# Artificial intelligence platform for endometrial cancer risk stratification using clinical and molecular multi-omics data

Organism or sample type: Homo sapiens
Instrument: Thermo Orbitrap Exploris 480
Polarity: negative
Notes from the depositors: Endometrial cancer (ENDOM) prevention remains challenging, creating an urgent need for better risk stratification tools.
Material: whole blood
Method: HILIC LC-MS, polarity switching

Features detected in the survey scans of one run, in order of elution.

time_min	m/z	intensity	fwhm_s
4.31	249.079	1.2e6	7
4.31	201.124	7.0e5	7
4.31	280.993	6.0e5	6
4.32	509.113	4.9e5	6
4.33	328.040	9.7e5	7
4.33	301.021	7.4e5	8
4.33	282.991	6.3e5	6
4.33	183.041	5.5e5	8
4.33	517.302	4.7e5	7
4.35	257.176	2.6e6	9
4.35	209.013	5.7e5	7
4.36	401.241	6.1e5	6
4.36	117.056	4.8e5	21
4.38	293.034	3.5e6	3
4.38	581.241	2.9e6	3
4.38	255.160	2.2e6	9
4.38	298.990	2.2e6	3
4.38	480.310	2.1e6	3
4.38	151.061	2.0e6	9
4.38	321.171	2.0e6	4
4.38	464.302	1.7e6	3
4.38	476.183	1.6e6	3
4.38	457.236	1.4e6	11
4.38	92.928	1.4e6	3
4.38	227.104	1.2e6	3
4.38	413.291	1.1e6	3
4.38	629.118	1.1e6	4
4.38	432.193	9.5e5	3
4.38	231.027	9.3e5	9
4.38	314.056	9.0e5	5
4.38	94.925	8.9e5	3
4.38	267.074	8.2e5	3
4.38	135.031	8.0e5	3
4.38	263.104	7.9e5	3
4.38	280.236	7.5e5	70
4.38	448.307	7.2e5	3
4.38	263.059	6.8e5	3
4.38	479.229	5.7e5	4
4.38	231.135	5.6e5	6
4.38	445.333	5.6e5	3
4.38	530.302	5.6e5	5
4.38	643.289	5.2e5	5
4.38	171.078	5.1e5	11
4.38	508.341	5.0e5	5
4.38	537.251	4.6e5	3
4.38	557.457	4.5e5	3
4.39	197.808	4.8e6	2
4.39	195.811	3.9e6	2
4.39	199.805	2.7e6	2
4.39	188.021	4.8e5	7
4.40	119.035	3.4e6	5
4.40	141.017	3.2e6	14
4.40	621.303	1.6e6	6
4.41	73.030	3.4e6	8
4.41	599.320	1.4e6	5
4.42	597.305	1.8e6	6
4.42	816.576	4.9e5	13
4.45	595.289	4.4e6	5
4.45	87.045	9.7e5	23
4.45	611.380	7.7e5	6
4.47	443.280	1.2e6	5
4.47	217.053	5.9e5	10
4.47	571.289	4.8e5	5
4.48	119.035	4.3e6	13
4.49	197.808	1.6e6	3
4.49	195.811	1.3e6	3
4.49	199.805	8.1e5	3
4.52	116.035	5.0e6	7
4.52	433.236	1.8e6	15
4.54	165.005	2.0e6	7
4.54	525.271	9.9e5	7
4.54	140.010	7.5e5	7
4.54	96.020	4.9e5	10
4.54	139.026	4.5e5	7
4.58	246.075	2.0e6	7
4.58	351.133	1.8e6	5
4.58	276.085	9.7e5	6
4.58	222.030	8.5e5	3
4.58	169.062	5.5e5	5
4.58	508.278	5.3e5	4
4.59	130.051	6.6e6	6
4.59	385.162	7.9e5	5
4.59	142.051	7.4e5	7
4.59	345.192	6.8e5	9
4.59	112.040	6.1e5	37
4.59	115.921	4.7e5	15
4.60	116.051	2.8e6	2
4.60	511.292	1.8e6	5
4.60	72.009	1.1e6	7
4.60	100.934	6.5e5	17
4.60	406.118	5.7e5	6
4.61	88.040	3.9e6	7
4.61	327.181	3.0e6	16
4.61	283.130	1.3e6	8
4.61	217.108	7.2e5	7
4.61	165.069	5.1e5	6
4.61	326.197	5.1e5	9
4.61	221.104	4.6e5	5
4.61	199.058	4.4e5	13
4.62	116.051	3.9e6	5
4.62	261.041	3.3e6	7
4.62	288.060	2.7e6	6
4.62	390.143	1.8e6	6
4.62	116.929	1.4e6	21
4.62	424.173	1.3e6	5
4.62	241.039	1.3e6	7
4.62	159.093	1.0e6	6
4.62	283.078	8.7e5	8
4.62	156.053	6.9e5	13
4.62	552.246	6.0e5	4
4.62	342.159	5.6e5	5
4.62	503.087	5.3e5	7
4.64	429.154	5.3e6	6
4.64	445.128	2.4e6	6
4.64	138.023	1.5e6	6
4.64	87.020	1.4e6	10
4.64	142.066	1.1e6	6
4.64	204.080	9.4e5	6
4.64	315.096	7.8e5	7
4.64	487.113	5.4e5	6
4.64	629.225	5.1e5	5
4.65	225.064	2.1e6	8
4.65	510.272	9.3e5	5
4.65	277.015	8.1e5	7
4.65	186.056	6.1e5	5
4.65	655.226	5.5e5	5
4.65	194.094	5.0e5	7
4.65	408.132	4.9e5	6
4.66	285.086	1.5e6	7
4.66	367.105	1.1e6	9
4.66	467.110	7.8e5	6
4.66	451.137	6.2e5	6
4.66	203.092	6.1e5	6
4.66	203.073	6.0e5	4
4.66	671.200	5.5e5	5
4.67	277.074	5.1e5	10
4.68	190.051	1.1e6	7
4.68	183.139	1.1e6	4
4.68	116.072	6.8e5	7
4.68	146.061	5.7e5	8
4.68	144.046	5.7e5	8
4.69	222.098	2.4e6	7
4.69	187.109	1.9e6	10
4.69	356.159	9.6e5	6
4.69	131.084	8.4e5	3
4.69	443.281	5.7e5	6
4.69	345.165	4.6e5	3
4.70	258.075	3.1e6	7
4.70	179.056	1.2e6	13
4.70	328.151	8.8e5	6
4.70	236.105	5.2e5	36
4.71	215.033	6.3e6	9
4.71	184.073	4.0e6	6
4.71	157.062	2.6e6	6
4.71	102.020	1.8e6	19
4.71	113.072	1.7e6	5
4.71	253.145	1.3e6	5
4.71	297.243	5.7e5	77
4.71	269.050	5.4e5	5
4.71	80.917	5.0e5	12
4.71	311.223	4.9e5	7
4.72	212.090	3.2e6	7
4.72	146.046	1.5e6	6
4.72	317.148	6.8e5	7
4.72	273.171	5.8e5	5
4.74	539.250	7.6e6	5
4.74	283.164	3.1e6	6
4.74	299.138	8.3e5	6
4.74	631.241	7.9e5	6
4.74	228.064	6.8e5	8
4.74	188.046	6.3e5	6
4.75	217.119	3.3e6	5
4.75	243.160	1.4e6	7
4.75	242.101	7.0e5	7
4.76	541.266	8.8e5	3
4.77	125.036	3.4e6	6
4.78	75.009	5.0e6	10
4.78	158.082	4.9e5	10
4.80	251.129	1.8e6	6
4.80	171.103	5.7e5	73
4.80	210.013	4.9e5	5
4.81	160.062	4.6e6	6
4.82	103.040	4.9e6	11
4.83	318.029	9.4e5	5
4.83	267.010	5.4e5	3
4.85	134.895	6.3e6	9
4.85	136.892	2.0e6	9
4.85	122.000	2.0e6	2
4.85	221.012	7.1e5	3
4.85	509.039	6.9e5	3
4.85	181.037	5.5e5	6
4.85	172.991	4.9e5	5
4.86	119.035	4.7e6	10
4.86	197.808	6.5e5	3
4.86	265.069	5.1e5	6
4.87	322.065	1.5e6	5
4.87	126.020	1.4e6	11
4.87	813.069	1.3e6	6
4.87	797.095	9.2e5	5
4.87	181.000	8.9e5	7
4.87	829.043	6.9e5	6
4.87	182.023	5.0e5	8
4.88	96.020	5.1e6	5
4.88	128.072	4.4e6	7
4.88	592.074	3.9e6	7
4.88	403.027	3.8e6	7
4.88	102.019	2.7e6	3
4.88	166.002	6.7e5	6
4.88	82.030	6.4e5	12
4.89	122.000	4.6e6	5
4.89	608.048	4.2e6	6
4.89	305.039	2.3e6	5
4.89	624.022	1.1e6	6
4.90	183.029	1.8e6	8
4.90	87.009	1.6e6	3
4.90	111.031	9.5e5	8
4.90	112.015	8.2e5	7
4.90	140.023	5.0e5	7
4.91	131.091	7.6e6	7
4.91	327.652	6.8e5	5
4.91	519.317	4.5e5	5
4.91	404.031	4.4e5	6
4.92	443.156	1.3e6	7
4.92	283.164	5.2e5	5
4.93	96.020	5.6e6	11
4.93	112.052	6.5e5	16
4.95	212.090	1.6e6	8
4.95	339.056	5.6e5	5
4.96	116.035	8.2e6	6
4.96	74.025	5.5e6	7
4.96	122.072	5.0e5	4
4.97	151.007	4.1e6	11
4.97	256.059	1.5e6	10
4.98	541.266	2.7e6	6
4.98	219.077	5.3e5	9
4.99	102.020	6.5e6	11
4.99	142.051	7.6e5	7
5.00	627.375	1.0e6	5
5.01	144.067	9.2e5	6
5.02	378.242	1.7e6	11
5.02	211.058	1.6e6	7
5.02	130.051	1.2e6	6
5.02	151.026	1.1e6	7
5.02	181.037	7.7e5	6
5.02	366.109	4.8e5	7
5.02	244.130	4.4e5	5
5.03	241.145	1.1e6	6
5.03	230.047	6.7e5	7
5.06	294.113	1.2e6	5
5.06	163.061	7.2e5	12
5.06	156.053	6.3e5	11
5.06	192.029	4.5e5	11
5.07	589.232	1.6e6	5
5.07	376.226	1.1e6	10
5.07	610.360	4.5e5	6
5.08	93.046	4.6e5	5
5.09	141.017	5.1e6	41
5.09	154.062	3.8e6	8
5.09	137.036	9.6e5	5
5.09	173.093	6.5e5	6
5.09	211.001	5.5e5	6
5.10	156.991	7.0e5	52
5.10	215.104	5.2e5	5
5.11	608.048	7.7e5	8
5.12	165.005	6.6e6	9
5.12	229.144	1.0e6	7
5.12	122.000	7.0e5	9
5.13	221.012	1.9e6	3
5.13	592.074	8.0e5	9
5.13	271.155	6.8e5	5
5.15	141.017	5.4e6	6
5.15	136.892	2.8e6	5
5.15	135.895	9.3e5	7
5.16	253.108	4.1e6	3
5.16	199.072	1.3e6	6
5.16	227.129	8.8e5	5
5.16	245.043	5.3e5	12
5.16	132.900	5.0e5	5
5.17	882.868	5.5e6	3
5.17	613.359	8.1e5	5
5.17	299.968	4.6e5	7
5.18	1002.911	7.1e6	4
5.18	260.023	4.3e6	6
5.18	301.119	1.6e6	5
5.18	282.005	8.5e5	5
5.18	879.893	7.3e5	6
5.18	203.104	5.2e5	6
5.18	269.139	5.1e5	5
5.19	113.024	4.0e6	3
5.19	948.915	2.1e6	3
5.19	116.929	1.7e6	7
5.19	279.060	1.5e6	3
5.19	329.029	1.1e6	3
5.19	333.056	9.0e5	3
5.19	819.873	8.3e5	5
5.19	91.029	5.2e5	34
5.19	395.100	5.1e5	5
5.20	79.957	6.8e6	2
5.20	227.960	2.7e6	5
5.20	275.032	2.0e6	5
5.20	74.025	1.7e6	4
5.20	104.989	1.2e6	4
5.20	267.146	1.1e6	6
5.20	510.231	1.1e6	3
5.20	356.673	8.9e5	3
5.20	194.046	6.4e5	5
5.20	210.038	6.0e5	5
5.20	171.041	5.6e5	4
5.20	267.124	5.4e5	4
5.20	347.163	4.8e5	12
5.21	207.051	7.3e6	11
5.21	525.253	3.3e6	4
5.21	85.029	2.8e6	3
5.21	286.978	2.0e6	11
5.21	284.114	1.7e6	6
5.21	262.123	1.6e6	3
5.21	527.216	1.5e6	11
5.21	539.250	1.5e6	4
5.21	497.221	1.2e6	4
5.21	273.000	1.1e6	11
5.21	527.286	4.8e5	5
5.21	543.015	4.6e5	9
5.21	152.996	4.5e5	5
5.22	169.051	4.7e6	6
5.22	103.040	2.3e6	28
5.22	126.012	2.1e6	3
5.22	101.072	1.2e6	5
5.22	418.000	1.2e6	10
5.22	376.200	8.6e5	4
5.22	227.092	8.2e5	6
5.22	307.047	7.9e5	9
5.22	279.982	7.8e5	10
5.22	417.213	6.3e5	5
5.22	753.406	5.9e5	5
5.22	272.982	5.6e5	4
5.22	271.082	4.9e5	5
5.23	124.010	5.3e6	5
5.23	330.084	2.2e6	8
5.23	183.103	1.7e6	6
5.23	181.000	9.9e5	17
5.23	439.049	8.4e5	5
5.23	125.061	8.2e5	6
5.23	165.092	7.7e5	5
5.23	193.018	5.8e5	11
5.23	269.103	5.6e5	6
5.25	177.040	3.0e6	12
5.25	282.135	2.2e6	5
5.25	217.083	1.7e6	5
5.25	302.037	9.4e5	5
5.25	82.030	8.1e5	7
5.25	181.029	4.6e5	6
5.26	146.046	5.6e6	7
5.26	326.124	3.7e6	6
5.26	124.001	2.3e6	7
5.26	206.082	1.4e6	6
5.26	451.139	9.9e5	5
5.26	136.007	9.6e5	8
5.26	521.033	7.4e5	7
5.26	771.062	6.4e5	6
5.26	186.092	5.9e5	7
5.26	624.065	5.6e5	6
5.27	403.285	5.0e6	5
5.27	261.028	4.6e6	6
5.27	447.275	4.3e6	5
5.27	102.020	2.6e6	10
5.27	304.071	1.5e6	12
5.27	499.052	1.5e6	5
5.27	874.094	8.0e5	5
5.27	155.071	7.7e5	6
5.27	749.080	6.7e5	6
5.27	134.028	6.3e5	7
5.27	511.236	5.9e5	6
5.27	291.196	4.9e5	5
5.28	87.009	5.6e6	17
5.28	217.072	4.4e6	5
5.28	249.022	3.6e6	7
5.28	129.056	3.4e6	6
5.28	415.197	2.8e6	5
5.28	125.007	2.8e6	11
5.28	72.993	1.9e6	5
5.28	166.018	1.7e6	11
5.28	195.139	1.2e6	5
5.28	369.096	1.0e6	5
5.28	583.256	9.8e5	5
5.28	206.049	9.0e5	5
5.28	239.129	7.7e5	5
5.28	490.150	6.9e5	5
5.28	461.239	5.0e5	5
5.28	527.721	5.0e5	7
5.28	272.007	4.7e5	10
5.28	251.018	4.6e5	5
5.28	464.183	4.4e5	4
5.29	526.213	2.9e6	5
5.29	286.060	2.6e6	7
5.29	245.024	2.5e6	5
5.29	229.083	2.0e6	5
5.29	125.004	1.5e6	10
5.29	243.089	1.5e6	5
5.29	318.065	1.4e6	5
5.29	201.034	1.2e6	5
